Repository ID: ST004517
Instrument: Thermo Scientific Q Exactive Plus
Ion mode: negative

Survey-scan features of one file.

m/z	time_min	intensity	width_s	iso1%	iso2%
452.215	4.76	4.7e5	6	20	3
222.077	4.76	1.7e5	4	13	-
456.210	4.76	1.4e5	5	25	-
533.130	4.78	5.8e5	4	27	6
373.173	4.78	2.7e5	4	17	-
247.109	4.78	2.4e5	4	13	-
239.056	4.79	1.7e5	4	12	-
342.167	4.79	1.2e5	4	19	-
227.104	4.80	6.0e5	5	10	-
229.156	4.81	3.6e5	3	12	-
577.135	4.82	6.4e5	4	32	7
591.250	4.82	1.2e5	4	28	-
337.093	4.84	1.2e5	4	18	-
544.230	4.84	8.9e4	3	27	-
360.141	4.86	3.7e5	6	15	-
241.072	4.86	1.1e5	4	19	-
261.008	4.87	3.5e5	4	9	4
305.034	4.87	3.2e5	4	11	4
232.119	4.87	3.0e5	4	10	-
189.077	4.87	2.3e5	3	9	-
377.122	4.87	9.4e4	3	12	-
188.035	4.88	6.4e5	3	10	-
144.046	4.88	1.6e5	4	-	-
176.035	4.89	1.9e5	4	8	-
472.245	4.90	1.0e5	26	-	-
137.061	4.91	8.5e5	4	8	-
227.056	4.91	2.4e5	4	10	-
369.029	4.91	1.3e5	5	15	-
375.131	4.92	9.3e4	3	16	-
109.029	4.93	2.6e5	6	6	-
216.088	4.93	1.1e5	4	-	-
357.062	4.94	2.2e5	4	22	-
394.126	4.94	1.5e5	4	20	-
443.192	4.95	9.8e4	4	23	-
241.108	4.96	2.2e5	3	12	-
303.063	4.97	2.1e5	3	17	-
405.083	4.97	1.5e5	4	19	-
376.118	4.97	1.0e5	4	-	-
209.046	4.99	9.6e5	4	10	-
336.120	4.99	1.4e5	3	16	-
271.083	5.01	2.4e5	3	12	-
293.101	5.01	1.4e5	3	-	-
288.073	5.02	4.4e5	3	-	-
465.163	5.02	2.1e5	3	24	-
252.045	5.02	9.2e4	3	-	-
374.157	5.03	1.3e5	3	17	-
261.008	5.03	1.3e5	3	10	-
258.992	5.03	1.2e5	4	10	-
364.098	5.05	2.4e5	3	18	4
340.097	5.05	3.7e5	4	13	4
403.093	5.05	1.1e5	3	16	-
417.104	5.08	1.3e5	2	19	-
403.172	5.08	9.8e4	7	20	-
138.056	5.09	3.8e5	4	7	-
123.045	5.09	2.1e5	3	8	-
182.046	5.09	8.9e4	4	-	-
451.136	5.10	2.2e5	2	21	-
286.057	5.10	1.8e5	3	13	-
93.035	5.12	5.0e5	4	5	-
297.062	5.14	2.0e5	3	13	-
263.140	5.14	1.7e5	3	15	-
94.030	5.14	1.1e5	4	-	-
315.145	5.14	1.5e5	3	-	-
369.178	5.14	8.9e4	6	18	-
153.019	5.16	5.6e5	4	6	-
293.115	5.16	5.2e5	4	15	2
361.083	5.16	4.5e5	3	12	4
254.061	5.16	3.3e5	4	9	4
135.045	5.18	1.7e5	4	7	-
408.141	5.20	4.1e5	4	18	4
433.114	5.21	2.6e5	5	24	4
303.018	5.21	2.3e5	3	12	-
295.046	5.21	2.2e5	3	14	-
353.088	5.22	9.3e4	4	17	-
309.119	5.23	1.1e5	3	-	-
289.039	5.23	1.0e5	3	-	-
385.060	5.23	1.0e5	32	-	-
369.029	5.24	4.4e5	3	15	4
422.157	5.24	1.4e5	3	21	-
369.142	5.25	1.3e5	4	-	-
289.072	5.26	7.3e5	4	15	2
242.997	5.26	1.4e5	4	9	-
473.226	5.26	1.4e5	3	20	-
352.068	5.26	1.1e5	4	16	-
313.093	5.26	1.1e5	3	-	-
529.263	5.26	1.0e5	3	27	-
183.030	5.27	6.9e5	4	7	-
269.067	5.27	1.5e5	3	15	-
245.093	5.27	1.1e5	5	-	-
259.073	5.28	2.7e5	3	13	-
243.172	5.29	3.6e5	4	12	-
316.151	5.29	1.3e5	4	11	-
712.364	5.29	1.3e5	3	37	-
405.083	5.30	8.1e5	4	20	4
422.073	5.30	6.3e5	4	19	4
358.199	5.32	2.8e5	3	19	-
285.044	5.32	2.5e5	3	12	-
162.056	5.33	1.3e5	3	-	-
120.996	5.33	1.0e5	4	-	-
269.042	5.34	6.4e5	3	11	2
258.992	5.34	2.8e5	4	10	-
349.093	5.34	2.5e5	6	18	-
354.033	5.34	2.4e5	4	12	8
342.167	5.34	1.0e5	15	17	-
399.039	5.35	9.7e4	3	14	-
165.019	5.36	6.1e5	6	-	-
361.097	5.36	1.5e5	3	20	-
533.131	5.38	1.1e5	3	26	-
470.157	5.39	9.1e4	3	23	-
165.019	5.40	9.1e5	3	-	-
296.071	5.40	3.6e5	5	12	5
202.072	5.40	9.9e4	5	-	-
458.262	5.42	4.7e5	3	23	5
293.151	5.42	3.8e5	3	15	-
239.056	5.42	3.6e5	3	11	-
521.258	5.42	1.5e5	3	24	-
215.083	5.43	2.4e5	4	12	-
324.109	5.43	2.4e5	4	14	-
327.120	5.43	9.2e4	3	-	-
316.188	5.43	2.3e5	3	16	-
411.090	5.43	1.4e5	3	-	-
220.062	5.45	1.9e5	3	16	-
340.097	5.45	1.6e5	5	17	-
254.061	5.45	1.0e5	3	9	-
327.109	5.46	2.0e5	3	12	-
261.088	5.47	3.2e5	4	14	-
429.050	5.47	1.6e5	3	20	-
266.995	5.48	1.2e5	3	-	-
430.231	5.48	1.0e5	3	17	-
107.050	5.49	2.0e5	4	9	-
219.028	5.49	1.4e5	5	11	-
201.067	5.49	1.3e5	3	-	-
167.035	5.50	7.6e5	4	-	-
112.986	5.50	6.8e5	63	-	-
557.294	5.50	1.5e5	3	26	-
399.189	5.50	1.2e5	13	-	-
327.072	5.50	1.1e5	4	16	-
223.061	5.51	1.9e5	4	14	-
405.224	5.51	3.0e5	8	20	3
131.071	5.51	1.6e5	12	-	-
344.183	5.54	8.3e5	3	16	-
332.126	5.54	3.8e5	3	16	-
343.199	5.54	1.4e5	5	16	-
353.145	5.54	9.2e4	6	14	-
259.073	5.55	3.4e5	3	13	-
263.140	5.55	1.3e5	3	14	-
315.055	5.55	9.7e4	4	16	-
428.252	5.56	1.3e5	3	22	-
369.029	5.56	1.1e5	4	-	-
423.225	5.57	1.0e5	18	-	-
339.041	5.58	8.3e5	4	13	5
159.066	5.58	5.9e5	4	7	-
535.241	5.59	4.1e5	3	29	5
331.131	5.60	3.7e5	3	13	3
267.129	5.61	2.2e5	4	-	-
316.188	5.61	1.3e5	4	16	-
289.072	5.63	2.1e5	3	15	-
358.199	5.63	2.0e5	5	15	-
166.023	5.64	4.0e5	11	-	-
203.093	5.64	1.3e5	3	10	-
263.104	5.65	6.5e5	3	14	-
243.124	5.65	1.2e5	8	11	-
123.045	5.65	3.6e5	3	7	-
261.125	5.65	3.3e5	30	-	-
211.061	5.65	2.5e5	3	10	-
215.050	5.65	1.8e5	3	8	-
259.040	5.65	1.3e5	3	9	9
211.025	5.66	2.2e5	3	11	-
233.007	5.67	1.7e5	4	11	-
398.073	5.67	1.6e5	3	16	-
177.020	5.67	1.5e5	4	9	-
249.997	5.67	1.1e5	3	-	-
391.137	5.70	1.0e5	3	20	-
178.051	5.70	1.5e5	3	-	-
243.172	5.72	4.8e5	3	11	-
287.023	5.72	2.1e5	4	12	-
300.193	5.72	1.0e5	4	15	-
385.082	5.72	2.2e5	4	17	-
135.045	5.72	1.7e5	4	9	-
242.031	5.72	1.5e5	4	11	-
440.183	5.73	3.3e5	3	26	-
253.072	5.73	1.2e5	4	13	-
201.113	5.73	1.0e5	4	-	-
486.257	5.75	3.6e5	4	25	4
561.232	5.76	1.5e5	4	29	-
632.159	5.76	1.3e5	3	29	-
369.029	5.77	1.7e5	3	15	-
577.136	5.77	1.1e5	4	37	-
367.104	5.79	3.6e5	4	18	4
393.083	5.79	9.8e4	4	22	-
214.109	5.80	1.1e5	5	15	-
344.183	5.81	6.5e5	3	16	2
264.092	5.82	1.0e5	3	11	-
151.040	5.82	6.9e5	5	-	-
351.109	5.82	1.9e5	3	19	-
363.120	5.83	2.6e5	3	19	-
153.020	5.86	1.1e5	4	-	-
361.093	5.87	1.0e5	3	18	-
307.086	5.87	1.9e5	5	14	5
305.107	5.88	1.7e5	4	16	-
287.023	5.89	1.7e5	3	10	-
207.067	5.89	1.3e5	3	12	-
209.046	5.89	1.1e5	4	12	-
504.178	5.90	7.6e5	3	30	6
376.154	5.90	2.1e5	4	18	-
567.174	5.90	9.2e4	3	28	-
421.137	5.92	4.4e5	3	17	3
438.127	5.92	1.2e5	3	17	-
375.131	5.92	9.8e4	3	15	-
157.051	5.93	1.3e5	4	-	-
425.106	5.94	5.7e5	3	16	-
359.078	5.94	2.5e5	3	20	-
398.136	5.94	1.1e5	4	24	-
289.072	5.95	9.4e5	3	15	-
352.068	5.95	1.3e5	3	15	-
335.078	5.95	1.3e5	3	17	-
397.172	5.95	9.9e4	6	19	-
302.151	5.96	9.2e4	3	22	-
106.042	5.97	4.0e5	3	12	-
197.046	5.98	5.8e5	4	9	-
93.035	5.98	4.2e5	3	6	-
219.028	5.98	3.2e5	4	10	-
479.120	5.98	1.6e5	14	25	-
303.088	5.98	1.2e5	3	18	-
296.970	5.98	1.1e5	5	-	-
355.050	5.98	1.0e5	3	-	-
112.986	5.98	6.8e5	9	-	-
220.062	5.98	2.0e5	3	13	-
333.135	5.98	1.4e5	3	20	-
348.167	5.99	9.8e5	4	15	5
241.108	5.99	3.8e5	3	12	-
331.176	5.99	2.8e5	4	21	-
211.025	5.99	1.1e5	4	-	-
321.148	5.99	1.1e5	4	18	30
215.093	5.99	1.1e5	5	-	-
370.187	5.99	1.0e5	4	20	-
229.098	6.00	3.5e5	4	17	-
584.174	6.00	1.3e5	5	31	9
461.109	6.00	1.1e5	14	-	-
312.066	6.00	9.4e4	4	-	-
243.172	6.01	6.9e5	3	13	-
267.088	6.01	4.2e5	3	14	-
175.098	6.01	1.1e5	4	-	-
254.104	6.02	2.0e5	3	14	-
243.081	6.02	1.5e5	3	-	-
236.057	6.02	9.2e4	5	14	-
268.065	6.03	3.6e5	4	12	6
393.156	6.03	2.5e5	7	21	-
427.093	6.05	2.9e5	3	16	-
227.129	6.05	2.6e5	3	12	-
410.103	6.05	2.2e5	3	17	-
286.120	6.05	1.7e5	3	18	-
432.085	6.05	1.5e5	3	18	-
729.202	6.05	1.3e5	3	40	-
287.104	6.05	1.1e5	3	17	-
377.088	6.08	1.2e5	4	20	-
357.215	6.08	1.0e5	4	20	-
112.986	6.09	6.0e5	3	-	-
278.107	6.10	1.8e5	3	13	-
486.257	6.10	1.2e5	3	25	-
281.140	6.11	3.6e5	3	15	-
241.120	6.11	1.4e5	4	13	-
121.030	6.13	8.9e5	8	7	-
112.986	6.14	6.5e5	4	-	-
294.056	6.14	5.7e5	3	13	5
386.161	6.14	3.3e5	3	23	-
217.108	6.14	3.0e5	3	10	-
195.066	6.14	9.7e4	4	-	-
469.081	6.15	9.1e4	3	24	-
203.093	6.15	2.7e5	3	8	-
160.041	6.15	1.5e5	4	-	-
473.225	6.18	1.5e5	7	18	-
428.077	6.19	2.5e5	3	17	-
277.156	6.19	1.3e5	4	19	-
239.002	6.19	1.0e5	3	-	-
445.007	6.21	6.3e5	3	15	9
461.997	6.21	6.2e5	4	13	11
163.040	6.21	2.7e5	21	10	-
432.981	6.21	2.3e5	4	11	50
395.007	6.21	1.9e5	3	13	98
430.984	6.21	1.7e5	3	14	-
480.024	6.21	1.3e5	3	-	-
482.021	6.21	1.2e5	3	23	34
509.000	6.21	9.7e4	3	12	98
300.136	6.21	6.4e5	9	17	-
299.150	6.21	4.9e5	3	18	-
239.093	6.21	2.3e5	3	11	-
454.199	6.21	1.8e5	3	24	-
273.088	6.21	1.1e5	3	14	-
437.241	6.21	9.7e4	32	25	-
221.046	6.22	3.2e5	3	11	-
281.067	6.22	2.8e5	3	14	-
362.146	6.22	1.8e5	4	14	-
222.023	6.22	1.8e5	3	10	-
246.992	6.22	1.0e5	3	-	-
363.109	6.24	1.3e5	4	18	-
505.195	6.25	2.6e5	3	26	-
372.214	6.25	9.9e4	3	21	-
181.051	6.26	2.6e5	4	9	-
172.098	6.26	1.9e5	8	8	-
206.083	6.27	1.0e5	5	-	-
203.129	6.28	1.3e5	4	10	-
305.107	6.30	2.7e5	5	14	6
255.088	6.30	1.5e5	4	13	-
335.114	6.30	1.4e5	3	20	-
563.141	6.30	1.3e5	4	31	-
230.104	6.30	1.2e5	3	10	-
602.268	6.30	1.1e5	3	32	-
441.198	6.30	9.9e4	6	19	-
321.146	6.32	2.0e5	4	20	-
487.241	6.32	1.2e5	3	25	-
747.213	6.32	1.0e5	3	-	-
595.131	6.33	1.3e5	3	29	-
525.235	6.33	9.3e4	12	25	-
169.051	6.33	1.1e5	3	-	-
652.793	6.33	9.8e4	3	64	-
383.045	6.34	1.3e5	3	17	-
312.999	6.35	9.9e4	4	13	-
146.061	6.38	1.1e5	4	-	-
182.083	6.38	9.2e4	5	-	-
611.256	6.39	4.9e5	3	29	8
230.140	6.40	1.3e5	3	11	-
171.067	6.40	8.8e4	4	9	-
277.156	6.42	1.1e5	3	17	-
378.168	6.42	1.0e5	3	17	-
687.231	6.44	1.8e5	2	68	-
373.093	6.44	1.7e5	3	20	-
261.135	6.45	1.3e5	8	13	-
206.083	6.45	1.1e5	4	17	-
375.109	6.46	1.4e5	3	22	-
310.051	6.46	1.3e5	4	13	-
357.215	6.46	1.4e5	5	21	-
249.081	6.48	1.1e5	4	10	-
517.251	6.48	2.0e5	3	21	-
227.129	6.48	1.2e5	4	16	-
330.204	6.49	1.8e5	3	19	-
595.131	6.50	2.5e5	3	30	-
358.199	6.51	4.8e5	3	17	2
238.084	6.52	1.4e5	3	14	8
201.114	6.53	1.4e5	4	12	-
165.056	6.53	1.7e5	5	8	-
302.089	6.53	1.4e5	3	-	-
172.098	6.54	4.9e5	3	8	-
179.035	6.54	9.1e4	4	12	-
353.101	6.54	9.0e4	3	17	-
288.109	6.55	1.7e5	4	14	-
565.121	6.55	1.5e5	3	25	-
771.222	6.56	2.4e5	3	38	9
383.045	6.56	1.9e5	3	17	-
215.083	6.56	1.1e5	3	-	-
215.093	6.57	1.1e5	4	14	-
381.192	6.58	1.3e5	3	23	-
294.099	6.59	1.8e5	4	14	-
359.078	6.60	6.4e5	3	19	-
698.337	6.60	4.8e5	4	36	8
169.051	6.60	3.7e5	4	8	-
247.119	6.60	2.3e5	4	12	-
229.156	6.60	9.1e4	5	-	-
471.245	6.62	9.6e5	4	23	5
367.104	6.62	4.1e5	4	18	-
189.077	6.63	4.3e5	4	8	-
393.083	6.63	2.1e5	4	21	-
163.040	6.64	8.7e5	3	-	-
161.082	6.64	8.2e5	4	7	-
203.093	6.64	3.3e5	4	12	-
247.083	6.64	1.1e5	4	-	-
335.125	6.66	1.2e5	3	19	-
153.020	6.67	2.7e5	4	7	-
486.258	6.68	1.3e5	3	25	-
358.199	6.69	5.1e5	3	17	4
657.277	6.69	1.8e5	3	33	9
285.171	6.69	1.1e5	4	16	-
479.120	6.69	1.2e5	3	27	-
481.244	6.70	1.4e5	3	20	-
535.110	6.70	1.0e5	3	27	-
277.156	6.71	5.5e5	3	16	-
247.155	6.71	2.8e5	3	14	-
175.098	6.71	2.3e5	3	9	-
273.128	6.72	1.1e5	4	14	-
241.109	6.73	5.3e5	3	12	-
286.076	6.73	1.8e5	3	12	-
242.086	6.73	1.6e5	3	13	-
327.088	6.73	1.4e5	3	19	-
208.098	6.73	1.3e5	3	11	-
566.218	6.75	1.4e5	3	34	-
561.277	6.75	2.4e5	3	28	5
547.298	6.75	1.1e5	3	28	-
412.089	6.76	3.0e5	3	19	4
209.082	6.76	1.7e5	3	11	-
252.099	6.76	1.0e5	3	13	-
986.592	6.78	1.4e5	3	47	15
418.064	6.78	1.0e5	3	20	-
215.093	6.78	1.0e5	4	-	-
206.082	6.79	5.9e5	3	11	-
585.326	6.80	1.7e5	2	29	-
473.226	6.80	1.1e5	3	22	-
119.050	6.81	8.7e5	4	7	-
165.056	6.81	7.7e5	3	-	-
391.097	6.81	1.1e5	4	21	-
253.072	6.81	6.4e5	4	13	-
